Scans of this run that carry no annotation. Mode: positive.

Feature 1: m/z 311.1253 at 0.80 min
(182.0799 100.00), (136.0771 57.17), (294.0869 56.19), (202.9583 38.79), (212.9935 36.81), (211.1662 32.82), (180.0915 31.84), (166.0554 29.84), (227.2004 28.85), (238.0290 28.85)

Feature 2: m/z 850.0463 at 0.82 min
(808.0054 100.00), (850.0480 59.91), (675.9835 14.38), (359.9484 12.05), (809.0020 11.10), (543.9680 8.72), (676.9703 7.05), (655.9738 6.94), (319.9354 6.33), (248.9138 5.94)

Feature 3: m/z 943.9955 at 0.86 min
(943.9869 100.00), (249.0675 11.06), (655.3311 10.91), (411.0406 7.97), (198.0963 7.52), (284.8724 6.93), (468.9589 5.46), (492.4024 5.16), (848.2523 4.87), (499.0380 3.84)

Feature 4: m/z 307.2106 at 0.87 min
(307.2125 100.00), (171.0132 47.09), (239.1090 21.26), (226.0783 19.24), (185.9692 16.46), (242.9706 14.69), (227.2012 12.92), (288.1181 12.66), (259.0822 12.15), (139.0224 11.40)

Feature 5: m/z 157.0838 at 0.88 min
(157.0865 100.00), (113.0612 21.97), (139.0384 19.73), (106.9870 12.78), (125.0027 10.54)

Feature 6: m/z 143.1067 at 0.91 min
(143.1100 100.00), (125.1010 71.39), (84.0422 21.81), (131.9787 15.69), (84.9596 12.05), (98.1063 6.82), (125.9861 4.09)

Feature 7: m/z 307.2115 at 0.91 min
(307.2158 100.00), (223.1191 24.12), (222.1107 23.66), (249.1046 18.74), (289.2745 18.51), (193.1074 17.57), (152.9970 15.93), (132.1085 15.45), (291.0242 15.45), (175.0706 14.99)

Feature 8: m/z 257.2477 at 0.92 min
(257.2506 100.00), (109.0996 30.83), (197.9030 26.61), (238.2222 24.35), (89.0592 23.71), (200.1735 20.78), (97.0615 19.48), (178.1263 18.84), (229.2137 12.99)

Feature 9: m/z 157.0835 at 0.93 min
(157.0840 100.00), (129.9776 18.65), (95.0640 14.50)

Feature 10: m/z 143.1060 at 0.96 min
(143.1041 100.00), (109.0672 28.25), (125.0942 25.39), (113.9566 18.14), (102.9712 17.36), (108.0889 16.58), (106.9665 16.06), (132.9737 12.95), (107.0827 10.62)

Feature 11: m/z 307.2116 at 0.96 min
(307.2127 100.00), (239.1083 30.40), (171.0173 22.00), (289.2674 21.80), (111.1192 16.00), (241.1287 15.20), (240.1179 13.60), (174.0145 12.20), (165.0609 12.00), (187.1480 12.00)

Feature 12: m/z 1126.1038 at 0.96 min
(205.0951 100.00), (188.0719 64.75), (922.0029 51.37), (206.1023 24.72), (189.0729 14.26), (923.0128 9.35), (789.9814 8.24), (341.9490 7.87), (306.8772 7.13), (321.9319 7.13)

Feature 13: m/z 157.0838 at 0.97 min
(157.0827 100.00), (110.0723 15.17), (92.0551 9.95), (95.9721 6.74)

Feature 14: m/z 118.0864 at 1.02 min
(118.0852 100.00), (98.9600 18.24)

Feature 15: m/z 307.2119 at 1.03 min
(171.0140 100.00), (159.0932 51.50), (289.1172 47.44), (224.1165 42.41), (229.1193 41.92), (241.1146 39.89), (249.0618 39.40), (179.0027 36.35), (282.0461 33.83), (277.2180 32.31)

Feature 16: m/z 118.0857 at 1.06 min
(118.0858 100.00), (118.1220 26.54), (118.0646 9.89)

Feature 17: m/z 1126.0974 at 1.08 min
(205.0963 100.00), (188.0704 36.79), (206.0998 23.71), (922.0190 18.93), (189.0706 4.68), (923.0063 4.06), (789.9780 2.48), (790.9933 2.42), (282.1316 2.39), (770.9740 2.17)

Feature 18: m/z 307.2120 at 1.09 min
(307.2131 100.00), (171.0113 44.12), (239.1124 31.13), (223.1177 29.30), (115.0766 25.37), (289.2475 21.75), (289.2130 21.45), (305.1596 21.45), (175.1342 18.43), (240.1099 15.71)

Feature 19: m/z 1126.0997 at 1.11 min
(205.0979 100.00), (188.0686 56.15), (922.0093 34.42), (206.0989 9.80), (923.0273 8.83), (207.0977 5.90), (545.9688 3.31), (146.0569 3.27), (290.9626 2.93), (209.1187 2.88)

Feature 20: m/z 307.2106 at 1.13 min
(307.2088 100.00), (171.0179 19.34), (289.0773 15.99), (289.2666 11.90), (159.0965 11.71), (288.1644 10.41), (183.1001 9.48), (289.2097 8.73), (256.9337 8.00), (249.1384 7.43)

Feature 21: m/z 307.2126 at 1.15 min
(307.2105 100.00), (256.1391 22.47), (166.0932 20.79), (245.0551 20.79), (153.0014 15.73), (296.9100 15.73), (205.1208 14.89), (251.0982 13.77), (221.1049 13.49), (223.1114 11.52)

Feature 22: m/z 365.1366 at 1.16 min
(365.1315 100.00), (205.0952 20.61), (265.0341 16.33), (159.1171 16.08), (351.2486 15.58), (319.1458 14.82), (215.0941 14.58), (323.1128 13.32), (318.1661 13.06), (264.0190 12.56)

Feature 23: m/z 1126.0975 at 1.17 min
(205.0974 100.00), (188.0709 31.37), (922.0044 22.72), (206.0992 10.47), (922.9836 5.98), (923.0441 4.33), (789.9938 3.94), (159.0902 2.46), (203.0519 2.42), (808.0156 2.42)

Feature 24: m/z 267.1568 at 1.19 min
(267.1531 100.00), (122.1068 26.49), (263.0150 21.18), (209.0734 15.26), (149.0936 14.95), (244.0182 14.33), (247.9821 14.33), (249.1257 14.33), (233.1911 13.71), (199.1988 12.46)

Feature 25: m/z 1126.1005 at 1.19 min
(205.0968 100.00), (188.0687 26.64), (922.0046 21.73), (206.0988 12.72), (923.0182 6.70), (189.0688 4.26), (207.1015 2.55)

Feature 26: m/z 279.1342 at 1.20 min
(279.1300 100.00), (116.0676 39.01), (220.0999 32.79), (118.0821 24.91), (150.0321 24.58), (136.0777 21.97), (256.9818 21.64), (167.0310 19.35), (224.1067 19.35), (216.1409 18.03)

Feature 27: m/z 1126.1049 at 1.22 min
(205.0965 100.00), (188.0716 50.05), (922.0092 34.50), (206.0989 13.23), (189.0707 6.76), (923.0220 3.46), (677.9531 2.45), (207.0931 2.35), (345.1114 2.35), (565.9701 2.29)

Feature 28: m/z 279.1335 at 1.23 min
(116.0701 100.00), (114.0594 38.28), (136.0770 37.80), (150.0289 30.62), (221.2320 29.67), (229.9969 29.67), (155.0839 27.76), (149.0205 26.32), (105.0349 24.88), (167.1763 23.44)

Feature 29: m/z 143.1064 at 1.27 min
(125.0982 100.00), (97.9705 66.43), (140.9087 12.86)

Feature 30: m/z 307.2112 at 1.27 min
(307.2110 100.00), (223.1198 50.15), (171.0175 43.24), (239.1145 38.04), (153.0043 27.10), (305.2450 20.75), (173.0147 20.46), (251.1907 20.46), (305.1654 16.71), (265.1029 12.10)

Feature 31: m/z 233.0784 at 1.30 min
(233.0753 100.00), (91.0564 13.24), (217.1057 13.05), (210.9601 12.48), (188.1479 12.29), (207.0355 11.52), (134.0814 10.56), (216.0075 10.56), (192.0659 9.98), (188.0957 9.02)

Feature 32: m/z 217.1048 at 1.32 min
(217.1026 100.00), (183.1009 58.98), (170.1252 17.02), (120.0206 15.81), (212.9505 15.81), (142.0566 14.89), (116.0046 13.98), (155.0727 9.12), (131.9742 4.86)

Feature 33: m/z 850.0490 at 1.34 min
(807.9961 100.00), (850.0420 37.28), (808.9949 13.42), (675.9703 11.19), (809.0422 10.31), (245.9404 8.74), (543.9717 8.05), (299.9379 7.26), (319.9427 6.11), (810.0075 4.53)

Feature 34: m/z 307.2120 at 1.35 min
(307.2093 100.00), (171.0136 22.28), (153.0007 15.41), (188.0744 14.58), (239.1129 14.31), (223.1206 12.79), (267.1146 10.31), (109.1024 10.04), (229.1147 8.39), (274.9757 7.98)

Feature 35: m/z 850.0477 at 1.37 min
(808.0008 100.00), (850.0571 33.37), (809.0079 17.94), (675.9783 14.47), (411.9465 7.57), (248.9213 6.32), (236.9586 6.27), (299.9226 5.73), (339.9469 4.18), (543.9589 3.76)

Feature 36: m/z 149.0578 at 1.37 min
(149.0585 100.00), (95.0475 27.64), (130.0098 16.53), (107.0896 4.27)

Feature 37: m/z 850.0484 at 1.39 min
(808.0031 100.00), (850.0482 32.74), (675.9748 13.28), (809.0050 11.79), (543.9539 7.26), (299.9246 5.24), (245.9332 5.11), (655.9686 4.58), (431.9353 4.25), (267.9967 4.08)

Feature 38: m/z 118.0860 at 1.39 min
(118.0865 100.00), (118.1234 59.33), (118.0635 25.22), (117.0695 15.76)

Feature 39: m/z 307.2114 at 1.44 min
(307.2122 100.00), (171.0126 18.23), (137.0107 14.36), (205.1274 10.97), (156.9929 10.64), (199.0682 10.00), (185.1283 9.68), (221.0788 9.52), (135.0813 8.87), (141.1239 8.55)

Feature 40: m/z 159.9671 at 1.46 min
(159.9695 100.00), (141.9596 42.11), (97.9641 41.72), (113.9617 24.01), (115.9661 22.84), (131.9549 22.84), (118.9340 20.08), (96.9580 19.29), (88.9493 7.09)

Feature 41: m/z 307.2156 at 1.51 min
(307.2145 100.00), (137.0122 28.66), (289.2058 23.57), (123.0837 22.61), (224.1189 22.61), (305.2459 22.29), (122.0119 19.75), (289.2751 19.75), (221.1071 19.42), (239.1048 18.47)

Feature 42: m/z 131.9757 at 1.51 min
(131.9780 100.00), (86.0592 72.94), (114.0887 51.77)

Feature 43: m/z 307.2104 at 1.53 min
(307.2126 100.00), (171.0132 43.85), (223.1146 28.49), (239.1123 23.74), (305.2130 20.67), (183.1200 18.71), (236.8814 17.04), (185.1286 15.37), (291.1452 13.68), (229.1222 12.85)

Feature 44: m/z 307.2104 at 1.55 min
(307.2122 100.00), (155.0028 15.49), (143.1114 14.22), (96.0764 11.82), (152.9959 11.18), (287.0902 10.86), (215.1397 10.54), (305.1394 9.42), (213.1615 8.95), (215.0214 8.31)

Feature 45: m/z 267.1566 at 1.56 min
(267.1559 100.00), (249.0902 20.34), (229.8945 18.90), (237.2263 16.27), (209.1111 16.03), (127.0721 15.55), (231.0714 15.55), (209.0753 13.16), (251.2395 12.20), (119.0490 11.48)

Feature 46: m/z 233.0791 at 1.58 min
(129.1024 100.00), (190.1326 94.54), (208.9726 87.67), (214.9344 83.56), (182.0832 82.21), (186.1638 75.34), (186.1442 65.73), (192.0993 61.62), (227.9564 35.61)

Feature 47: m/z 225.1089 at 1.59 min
(225.1071 100.00), (159.9671 15.61), (182.9807 9.77), (184.9859 8.63), (184.9579 7.49), (127.1105 6.98), (207.9689 6.85), (97.0658 6.47), (206.9758 6.22), (209.1144 5.71)

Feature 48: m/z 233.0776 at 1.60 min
(233.0753 100.00), (97.0690 15.12), (147.0703 11.57), (97.0999 11.11), (171.9904 9.88), (217.1487 8.18), (197.1620 7.41), (217.0994 6.95), (205.0628 6.48), (214.9888 6.33)

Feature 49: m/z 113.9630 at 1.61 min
(114.0893 100.00), (113.9607 42.04), (114.0710 27.20), (113.0186 22.97), (113.0947 20.50), (114.0542 19.43), (113.1312 4.59)

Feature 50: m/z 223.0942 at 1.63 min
(223.0962 100.00), (177.1122 28.44), (181.0458 22.50), (149.0976 19.37), (121.0093 18.75), (177.0513 15.94), (205.1242 13.75), (163.1474 13.12), (221.1118 12.19), (159.9654 11.56)

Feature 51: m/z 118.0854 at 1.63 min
(118.0844 100.00), (100.0486 16.91)

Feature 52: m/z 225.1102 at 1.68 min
(225.1066 100.00), (179.1231 15.41), (165.0868 12.94), (191.1222 12.32), (131.0826 11.09), (208.0915 10.47), (129.0689 9.86), (200.9695 7.18)

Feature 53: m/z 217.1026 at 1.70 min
(217.1053 100.00), (183.1062 77.93), (201.0749 33.33), (138.0919 31.01), (144.0845 31.01), (156.0755 23.65), (201.1089 23.65), (153.0898 22.49), (139.0352 20.94), (154.9928 19.76)

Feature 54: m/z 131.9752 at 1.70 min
(86.0955 100.00), (131.9790 88.88), (116.0260 55.52), (116.9417 25.00)

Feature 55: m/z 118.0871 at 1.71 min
(118.0849 100.00), (118.1219 66.50)

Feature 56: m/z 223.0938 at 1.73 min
(223.0937 100.00), (200.1270 17.09), (120.0805 12.52), (159.9660 8.20), (204.0729 7.97), (163.1104 7.75)

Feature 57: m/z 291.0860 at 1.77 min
(139.0410 100.00), (291.0886 56.79), (165.0560 46.66), (289.0842 37.35), (207.0688 34.13), (123.0441 31.10), (136.0773 20.52), (246.1555 20.08), (239.1186 17.71), (273.0808 16.20)

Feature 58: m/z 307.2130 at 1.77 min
(307.2137 100.00), (223.1218 33.33), (305.1697 24.06), (239.0596 14.95), (171.0148 13.57), (239.1112 13.57), (289.1408 13.57), (290.9512 13.40), (176.0357 12.55), (171.1292 11.51)

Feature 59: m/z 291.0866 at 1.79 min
(291.0893 100.00), (139.0397 63.09), (123.0457 31.69), (207.0676 24.00), (165.0515 21.53), (140.0467 20.31), (176.0549 15.38), (147.0435 15.08), (245.9679 13.38), (247.1084 13.23)

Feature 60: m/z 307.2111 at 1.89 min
(307.2100 100.00), (305.1544 73.39), (171.0119 67.53), (223.1167 28.00), (305.2519 20.47), (172.0111 19.76), (142.0949 18.35), (247.0956 17.41), (157.0104 16.71), (149.0256 15.76)

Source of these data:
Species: Homo sapiens
Mass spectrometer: maXis
Preparation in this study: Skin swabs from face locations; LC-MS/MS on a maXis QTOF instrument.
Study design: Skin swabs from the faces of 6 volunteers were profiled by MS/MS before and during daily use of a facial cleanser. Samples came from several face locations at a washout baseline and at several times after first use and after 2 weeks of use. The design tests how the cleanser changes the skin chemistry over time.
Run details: time: end of washout, week 4; material: facial skin swab; treatment: no cleanser (washout, water only)
Data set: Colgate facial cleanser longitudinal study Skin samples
